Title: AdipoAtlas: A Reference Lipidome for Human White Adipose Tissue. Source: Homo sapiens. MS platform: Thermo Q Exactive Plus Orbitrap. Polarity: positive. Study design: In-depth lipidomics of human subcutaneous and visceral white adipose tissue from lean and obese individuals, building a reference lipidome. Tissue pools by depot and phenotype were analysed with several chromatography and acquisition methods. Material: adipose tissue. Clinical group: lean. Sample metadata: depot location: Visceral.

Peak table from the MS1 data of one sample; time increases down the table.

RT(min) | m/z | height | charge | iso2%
6.06 | 790.994 | 1.1e6 | - | -
6.06 | 758.008 | 1.1e6 | - | -
6.06 | 534.637 | 1.0e6 | - | -
6.06 | 319.078 | 8.1e5 | - | -
6.06 | 1000.018 | 8.1e5 | - | -
6.06 | 657.019 | 5.4e5 | - | -
6.07 | 953.998 | 2.3e6 | 2 | -
6.07 | 829.004 | 2.1e6 | - | -
6.07 | 187.001 | 1.6e6 | - | -
6.07 | 1159.006 | 1.5e6 | - | -
6.07 | 1143.699 | 1.4e6 | 3 | -
6.07 | 837.003 | 9.9e5 | - | -
6.07 | 882.986 | 9.2e5 | 2 | -
6.07 | 836.514 | 7.1e5 | - | -
6.07 | 169.751 | 5.3e5 | - | -
6.08 | 747.001 | 2.5e6 | - | -
6.08 | 672.997 | 2.0e6 | - | -
6.08 | 818.965 | 1.6e6 | - | -
6.08 | 993.011 | 1.2e6 | - | -
6.08 | 755.000 | 1.2e6 | - | -
6.08 | 754.009 | 1.1e6 | - | -
6.08 | 187.002 | 1.0e6 | - | -
6.08 | 959.017 | 8.6e5 | - | -
6.08 | 1089.698 | 6.8e5 | - | -
6.08 | 187.078 | 6.8e5 | - | -
6.08 | 721.003 | 6.2e5 | - | -
6.08 | 611.027 | 5.9e5 | - | -
6.09 | 1171.535 | 2.5e6 | 2 | -
6.09 | 1036.001 | 1.8e6 | 2 | -
6.09 | 872.997 | 1.4e6 | - | -
6.09 | 717.007 | 1.2e6 | - | -
6.09 | 1007.361 | 1.2e6 | - | -
6.09 | 877.013 | 9.4e5 | - | -
6.09 | 952.358 | 6.5e5 | - | -
6.09 | 457.233 | 6.5e5 | - | -
6.09 | 350.788 | 6.5e5 | - | -
6.09 | 499.984 | 6.3e5 | - | -
6.09 | 201.011 | 5.4e5 | - | -
6.10 | 718.979 | 1.7e6 | - | -
6.10 | 597.513 | 1.7e6 | - | -
6.10 | 1171.367 | 1.5e6 | - | -
6.10 | 585.985 | 1.2e6 | - | -
6.10 | 1171.701 | 1.1e6 | - | -
6.10 | 1077.504 | 1.0e6 | - | -
6.10 | 351.016 | 1.0e6 | - | -
6.10 | 556.009 | 9.1e5 | - | -
6.10 | 790.461 | 8.6e5 | - | -
6.10 | 187.079 | 8.4e5 | - | -
6.10 | 301.141 | 7.2e5 | - | -
6.10 | 433.030 | 7.0e5 | - | -
6.10 | 205.006 | 4.8e5 | - | -
6.11 | 597.036 | 1.5e6 | - | -
6.11 | 637.478 | 1.4e6 | - | -
6.11 | 795.011 | 1.4e6 | - | -
6.11 | 928.032 | 1.1e6 | - | -
6.11 | 479.247 | 1.1e6 | - | -
6.11 | 980.026 | 8.1e5 | - | -
6.11 | 764.025 | 7.9e5 | - | -
6.11 | 186.912 | 6.8e5 | - | -
6.11 | 529.024 | 5.0e5 | - | -
6.12 | 708.490 | 2.3e6 | - | -
6.12 | 872.496 | 2.0e6 | - | -
6.12 | 967.529 | 1.3e6 | - | -
6.12 | 918.015 | 1.1e6 | - | -
6.12 | 901.971 | 7.4e5 | - | -
6.12 | 922.014 | 5.6e5 | - | -
6.12 | 269.014 | 1.6e6 | - | -
6.12 | 913.498 | 1.5e6 | - | -
6.12 | 1077.003 | 1.5e6 | - | -
6.12 | 672.006 | 9.4e5 | - | -
6.12 | 173.079 | 5.9e5 | - | -
6.12 | 803.004 | 4.2e5 | - | -
6.13 | 417.072 | 2.5e6 | - | -
6.13 | 667.489 | 2.4e6 | 2 | -
6.13 | 898.591 | 2.2e6 | 1 | -
6.13 | 554.973 | 2.0e6 | - | -
6.13 | 268.985 | 1.9e6 | - | -
6.13 | 994.999 | 1.8e6 | - | -
6.13 | 1064.975 | 1.5e6 | - | -
6.13 | 172.980 | 1.4e6 | - | -
6.13 | 272.006 | 1.3e6 | - | -
6.13 | 499.075 | 1.3e6 | - | -
6.13 | 719.481 | 1.1e6 | - | -
6.13 | 581.079 | 9.9e5 | - | -
6.13 | 762.521 | 9.3e5 | - | -
6.13 | 504.063 | 7.7e5 | - | -
6.13 | 572.967 | 6.8e5 | - | -
6.13 | 419.992 | 6.5e5 | - | -
6.13 | 745.085 | 5.9e5 | - | -
6.13 | 741.981 | 5.2e5 | - | -
6.14 | 335.069 | 2.1e6 | - | -
6.14 | 518.016 | 1.4e6 | - | -
6.14 | 663.081 | 1.1e6 | - | -
6.14 | 283.014 | 1.1e6 | - | -
6.14 | 841.984 | 1.0e6 | - | -
6.14 | 708.990 | 1.0e6 | - | -
6.14 | 836.012 | 9.1e5 | - | -
6.14 | 760.482 | 7.7e5 | - | -
6.14 | 923.988 | 5.8e5 | - | -
6.15 | 812.557 | 2.1e6 | 1 | -
6.15 | 736.962 | 1.3e6 | - | -
6.15 | 501.260 | 9.8e5 | - | -
6.15 | 894.560 | 9.5e5 | - | -
6.15 | 713.008 | 9.1e5 | - | -
6.15 | 809.961 | 7.8e5 | - | -
6.15 | 392.990 | 6.9e5 | - | -
6.15 | 763.993 | 6.7e5 | - | -
6.15 | 632.978 | 6.2e5 | - | -
6.15 | 608.967 | 5.4e5 | - | -
6.16 | 897.579 | 1.2e6 | - | -
6.16 | 612.985 | 7.7e5 | - | -
6.16 | 365.018 | 7.5e5 | - | -
6.16 | 1046.992 | 7.0e5 | - | -
6.16 | 550.975 | 6.6e5 | - | -
6.16 | 599.986 | 6.5e5 | - | -
6.16 | 246.951 | 5.7e5 | - | -
6.16 | 299.183 | 5.4e5 | - | -
6.16 | 493.013 | 5.1e5 | - | -
6.16 | 681.989 | 4.8e5 | - | -
6.16 | 186.978 | 4.5e5 | - | -
6.16 | 639.000 | 4.5e5 | - | -
6.16 | 234.056 | 4.5e5 | - | -
6.16 | 187.012 | 4.0e5 | - | -
6.16 | 591.998 | 3.7e5 | - | -
6.17 | 448.979 | 1.4e6 | - | -
6.17 | 408.960 | 9.3e5 | - | -
6.17 | 472.257 | 9.0e5 | - | -
6.17 | 727.957 | 8.2e5 | - | -
6.17 | 517.983 | 7.3e5 | - | -
6.17 | 746.434 | 6.0e5 | - | -
6.17 | 186.983 | 4.4e5 | - | -
6.17 | 812.976 | 3.8e5 | - | -
6.18 | 530.982 | 1.0e6 | - | -
6.18 | 427.991 | 5.6e5 | - | -
6.18 | 575.017 | 4.9e5 | - | -
6.18 | 528.959 | 4.8e5 | - | -
6.18 | 328.927 | 4.7e5 | - | -
6.18 | 299.009 | 4.3e5 | - | -
6.19 | 158.027 | 1.8e6 | - | -
6.19 | 768.960 | 8.6e5 | - | -
6.19 | 435.979 | 8.4e5 | - | -
6.19 | 808.800 | 5.8e5 | - | -
6.19 | 326.957 | 5.8e5 | - | -
6.19 | 281.952 | 4.5e5 | - | -
6.19 | 855.571 | 1.1e6 | - | -
6.19 | 936.570 | 8.8e5 | 1 | -
6.19 | 774.787 | 7.9e5 | 2 | -
6.19 | 818.594 | 5.8e5 | - | -
6.19 | 301.141 | 5.7e5 | - | -
6.19 | 556.996 | 4.8e5 | - | -
6.19 | 935.503 | 2.8e5 | - | -
6.20 | 329.007 | 8.8e5 | - | -
6.20 | 245.079 | 5.9e5 | - | -
6.20 | 884.575 | 5.2e5 | - | -
6.20 | 856.790 | 4.5e5 | - | -
6.20 | 189.970 | 3.7e5 | - | -
6.21 | 852.552 | 6.9e5 | 1 | -
6.21 | 837.801 | 5.1e5 | 2 | -
6.21 | 474.993 | 5.0e5 | - | -
6.21 | 1158.580 | 4.8e5 | - | -
6.21 | 733.785 | 3.7e5 | - | -
6.21 | 250.051 | 3.3e5 | - | -
6.21 | 632.288 | 3.3e5 | - | -
6.21 | 410.930 | 2.2e5 | - | -
6.22 | 854.567 | 1.8e6 | - | -
6.22 | 222.005 | 1.4e6 | - | -
6.22 | 526.964 | 1.0e6 | - | -
6.22 | 1116.569 | 9.9e5 | 1 | -
6.22 | 796.800 | 9.6e5 | - | -
6.22 | 1020.590 | 9.6e5 | 1 | -
6.22 | 282.950 | 9.2e5 | - | -
6.22 | 411.010 | 7.5e5 | - | -
6.22 | 263.985 | 5.6e5 | - | -
6.22 | 353.976 | 5.5e5 | - | -
6.22 | 756.300 | 5.2e5 | - | -
6.22 | 363.955 | 4.7e5 | - | -
6.22 | 907.777 | 4.7e5 | - | -
6.22 | 797.302 | 4.4e5 | - | -
6.22 | 184.889 | 4.2e5 | - | -
6.22 | 445.958 | 3.5e5 | - | -
6.22 | 246.924 | 3.4e5 | - | -
6.22 | 201.991 | 3.2e5 | - | -
6.22 | 744.458 | 2.5e5 | - | -
6.22 | 816.290 | 2.5e5 | - | -
6.23 | 952.563 | 2.6e6 | 1 | -
6.23 | 994.574 | 1.8e6 | - | -
6.23 | 1034.566 | 1.7e6 | 1 | -
6.23 | 802.572 | 1.3e6 | 1 | -
6.23 | 1076.576 | 9.8e5 | 1 | -
6.23 | 780.590 | 6.5e5 | 1 | -
6.23 | 514.268 | 5.8e5 | - | -
6.23 | 809.561 | 4.8e5 | - | -
6.23 | 878.803 | 4.7e5 | 2 | -
6.23 | 1102.593 | 4.5e5 | - | -
6.23 | 844.077 | 4.2e5 | - | -
6.23 | 932.567 | 4.1e5 | 2 | -
6.23 | 979.530 | 3.8e5 | - | -
6.23 | 1018.574 | 3.8e5 | - | -
6.23 | 966.579 | 3.7e5 | - | -
6.23 | 948.778 | 3.5e5 | - | -
6.23 | 836.794 | 3.3e5 | - | -
6.23 | 268.978 | 2.5e5 | - | -
6.24 | 280.954 | 2.1e6 | - | -
6.24 | 1078.592 | 1.9e6 | 1 | 21
6.24 | 1160.595 | 1.1e6 | 1 | 29
6.24 | 247.004 | 9.8e5 | - | -
6.24 | 632.794 | 9.8e5 | 2 | -
6.24 | 164.921 | 6.8e5 | - | -
6.24 | 1159.584 | 4.3e5 | - | -
6.24 | 795.792 | 2.9e5 | 2 | -
6.24 | 975.078 | 2.8e5 | - | -
6.24 | 1015.578 | 2.8e5 | - | -
6.25 | 755.798 | 5.7e5 | - | -
6.25 | 974.576 | 5.3e5 | - | -
6.25 | 823.576 | 4.3e5 | 2 | -
6.25 | 954.074 | 4.2e5 | 2 | -
6.25 | 413.140 | 2.6e5 | - | -
6.25 | 214.084 | 2.4e5 | - | -
6.25 | 892.066 | 2.2e5 | - | -
6.25 | 995.578 | 1.1e6 | - | -
6.25 | 786.541 | 1.1e6 | 1 | -
6.25 | 509.312 | 8.9e5 | 2 | -
6.25 | 874.086 | 7.0e5 | - | -
6.25 | 367.952 | 5.8e5 | - | -
6.25 | 843.573 | 5.6e5 | - | -
6.25 | 631.786 | 5.1e5 | - | -
6.25 | 934.076 | 4.8e5 | - | -
6.25 | 914.080 | 4.0e5 | - | -
6.25 | 1078.086 | 2.2e5 | - | -
6.26 | 810.569 | 1.2e6 | 2 | -
6.26 | 844.582 | 8.8e5 | 2 | -
6.26 | 810.064 | 6.0e5 | - | -
6.26 | 386.202 | 4.4e5 | - | -
6.26 | 892.572 | 4.4e5 | 2 | -
6.26 | 842.568 | 3.9e5 | - | -
6.26 | 185.115 | 3.5e5 | - | -
6.26 | 995.075 | 2.4e5 | - | -
6.27 | 915.087 | 7.3e5 | - | -
6.27 | 424.778 | 6.4e5 | - | -
6.27 | 186.992 | 6.0e5 | - | -
6.27 | 498.782 | 5.6e5 | - | -
6.27 | 873.078 | 5.3e5 | - | -
6.27 | 996.082 | 4.1e5 | - | -
6.27 | 171.099 | 3.9e5 | - | -
6.27 | 872.070 | 3.7e5 | - | -
6.27 | 285.949 | 2.7e5 | - | -
6.27 | 840.640 | 2.6e5 | - | -
6.27 | 851.571 | 2.6e5 | - | -
6.28 | 830.061 | 7.7e5 | - | -
6.28 | 822.094 | 6.3e5 | - | -
6.28 | 829.053 | 3.0e5 | - | -
6.29 | 992.558 | 8.3e5 | 1 | -
6.29 | 391.158 | 3.8e5 | - | -
6.29 | 913.072 | 3.5e5 | - | -
6.29 | 841.591 | 2.9e5 | - | -
6.29 | 243.938 | 2.6e5 | - | -
6.29 | 347.270 | 2.5e5 | - | -
6.29 | 424.272 | 2.3e5 | - | -
6.29 | 430.265 | 2.2e5 | - | -
6.30 | 831.069 | 2.4e6 | - | -
6.30 | 860.615 | 1.3e6 | 1 | -
6.30 | 198.951 | 5.2e5 | - | -
6.30 | 942.074 | 3.9e5 | - | -
6.30 | 1074.561 | 3.5e5 | - | -
6.30 | 982.574 | 3.2e5 | - | -
6.30 | 846.635 | 2.6e5 | - | -
6.30 | 669.353 | 2.2e5 | - | -
6.31 | 872.576 | 1.0e6 | 1 | -
6.31 | 900.571 | 6.6e5 | 1 | -
6.31 | 425.279 | 4.2e5 | - | -
6.31 | 798.592 | 3.3e5 | - | -
6.31 | 901.072 | 3.0e5 | - | -
6.31 | 845.622 | 2.9e5 | - | -
6.31 | 788.987 | 2.8e5 | - | -
6.31 | 812.580 | 2.4e5 | - | -
6.32 | 214.095 | 3.1e5 | - | -
6.32 | 875.594 | 3.8e5 | - | -
6.32 | 810.640 | 2.6e5 | - | -
6.32 | 743.957 | 2.6e5 | - | -
6.32 | 862.625 | 2.2e5 | - | -
6.33 | 817.559 | 2.2e6 | 2 | -
6.33 | 838.633 | 1.7e6 | 1 | -
6.33 | 816.552 | 1.5e6 | 2 | -
6.33 | 202.969 | 1.5e6 | - | -
6.33 | 968.558 | 1.5e6 | 1 | 27
6.33 | 820.623 | 9.4e5 | 1 | -
6.33 | 198.989 | 9.3e5 | - | -
6.33 | 810.569 | 6.0e5 | - | -
6.33 | 1050.561 | 5.9e5 | 1 | -
6.33 | 859.569 | 5.8e5 | 2 | -
6.33 | 782.605 | 5.6e5 | - | -
6.33 | 842.604 | 5.5e5 | 1 | -
6.33 | 844.619 | 4.2e5 | - | -
6.33 | 184.073 | 4.1e5 | - | -
6.33 | 531.334 | 3.8e5 | - | -
6.33 | 239.978 | 3.7e5 | - | -
6.33 | 792.553 | 3.4e5 | - | -
6.33 | 423.770 | 3.4e5 | - | -
6.33 | 824.585 | 3.1e5 | 2 | -
6.33 | 835.099 | 2.8e5 | - | -
6.33 | 826.536 | 2.8e5 | - | -
6.33 | 941.571 | 2.7e5 | 1 | -
6.33 | 826.076 | 2.6e5 | - | -
6.33 | 845.529 | 2.5e5 | - | -
6.33 | 857.062 | 2.3e5 | - | -
6.33 | 858.561 | 2.2e5 | - | -
6.34 | 216.086 | 2.5e6 | - | -
6.34 | 794.062 | 8.2e5 | - | -
6.34 | 797.562 | 8.1e5 | 2 | -
6.34 | 741.480 | 5.5e5 | 2 | -
6.34 | 812.079 | 5.2e5 | - | -
6.34 | 845.553 | 3.7e5 | 2 | -
6.34 | 1132.565 | 2.9e5 | - | -
6.34 | 200.947 | 2.6e5 | - | -
6.34 | 160.023 | 2.5e5 | - | -
6.34 | 812.060 | 2.2e5 | - | -
6.35 | 874.591 | 6.1e5 | - | -
6.35 | 824.654 | 5.8e5 | 1 | -
6.35 | 465.286 | 4.8e5 | - | -
6.35 | 824.616 | 2.5e5 | - | -
6.35 | 809.997 | 2.2e5 | - | -
6.36 | 410.762 | 1.3e6 | 2 | -
6.36 | 822.638 | 8.8e5 | 1 | -
6.36 | 813.087 | 5.1e5 | - | -
6.36 | 847.545 | 4.6e5 | - | -
6.36 | 884.539 | 4.5e5 | - | -
6.36 | 880.538 | 4.4e5 | 1 | -
6.36 | 195.640 | 3.8e5 | - | -
6.36 | 1189.853 | 3.5e5 | 2 | -
6.36 | 778.011 | 2.7e5 | - | -
6.36 | 182.032 | 2.6e5 | - | -
6.36 | 1188.846 | 2.3e5 | - | -
6.37 | 818.605 | 2.4e6 | 1 | -
6.37 | 820.075 | 1.3e6 | 1 | -
6.37 | 793.562 | 1.0e6 | - | -
6.37 | 785.506 | 9.7e5 | 2 | -
6.37 | 798.569 | 6.9e5 | 2 | -
6.37 | 286.971 | 3.3e5 | - | -
6.37 | 204.968 | 2.1e5 | - | -
6.38 | 848.557 | 1.6e6 | 1 | -
6.38 | 474.291 | 1.1e6 | - | -
6.38 | 806.059 | 9.7e5 | - | -
6.38 | 902.529 | 6.4e5 | 1 | -
6.38 | 844.526 | 6.1e5 | - | -
6.38 | 798.628 | 6.0e5 | - | -
6.38 | 818.510 | 5.6e5 | - | -
6.38 | 917.605 | 5.4e5 | 1 | -
6.38 | 804.045 | 5.3e5 | - | -
6.38 | 900.607 | 2.9e5 | - | -
6.38 | 984.533 | 2.4e5 | - | -
6.38 | 842.664 | 2.2e5 | - | -
6.38 | 366.976 | 1.5e6 | - | -
6.38 | 778.572 | 9.6e5 | 1 | -
6.38 | 846.541 | 7.8e5 | - | -
6.38 | 184.073 | 5.2e5 | - | -
6.38 | 360.959 | 2.8e5 | - | -
6.39 | 799.577 | 5.6e5 | 2 | -
6.39 | 785.558 | 4.3e5 | 2 | -
6.39 | 425.786 | 2.2e5 | 2 | -
6.40 | 797.626 | 2.1e6 | - | -
6.40 | 529.682 | 4.9e5 | - | -
6.41 | 846.560 | 1.1e6 | 1 | -
6.41 | 850.573 | 1.1e6 | 1 | 27
6.41 | 820.581 | 9.7e5 | 1 | -
6.41 | 214.084 | 4.1e5 | - | -
6.41 | 285.976 | 3.7e5 | - | -
6.41 | 382.950 | 3.3e5 | - | -
6.41 | 296.929 | 2.4e5 | - | -
6.42 | 756.590 | 2.1e6 | 1 | -
6.42 | 158.013 | 1.1e6 | - | -
6.42 | 300.947 | 5.7e5 | - | -
6.42 | 218.943 | 5.7e5 | - | -
6.42 | 800.584 | 5.6e5 | 2 | -
6.42 | 785.056 | 4.8e5 | - | -
6.42 | 777.508 | 3.5e5 | 1 | -
6.42 | 184.145 | 3.1e5 | - | -
6.42 | 819.514 | 3.1e5 | - | -
6.42 | 823.099 | 3.0e5 | 2 | -
6.42 | 862.533 | 2.6e5 | - | -
6.43 | 252.046 | 8.7e5 | - | -
6.43 | 787.072 | 8.5e5 | 2 | -
6.43 | 799.605 | 8.4e5 | - | -
6.43 | 848.576 | 5.7e5 | 1 | -
6.43 | 230.248 | 4.1e5 | - | -
6.43 | 278.956 | 2.5e5 | - | -
6.43 | 1177.350 | 2.4e5 | 2 | -
6.44 | 890.586 | 2.6e6 | 1 | 25
6.44 | 823.545 | 2.1e6 | - | -
6.44 | 888.571 | 2.1e6 | 1 | -
6.44 | 807.069 | 1.5e6 | - | -
6.44 | 184.073 | 1.0e6 | - | -
6.44 | 782.549 | 9.1e5 | 1 | -
6.44 | 801.620 | 7.5e5 | - | -
6.44 | 1179.365 | 5.7e5 | 2 | -
6.44 | 390.765 | 4.5e5 | 2 | -
6.44 | 884.569 | 4.4e5 | - | -
6.44 | 904.545 | 4.1e5 | 1 | -
6.44 | 804.062 | 2.9e5 | - | -
6.44 | 776.521 | 2.9e5 | - | -
6.44 | 775.578 | 2.2e5 | - | -
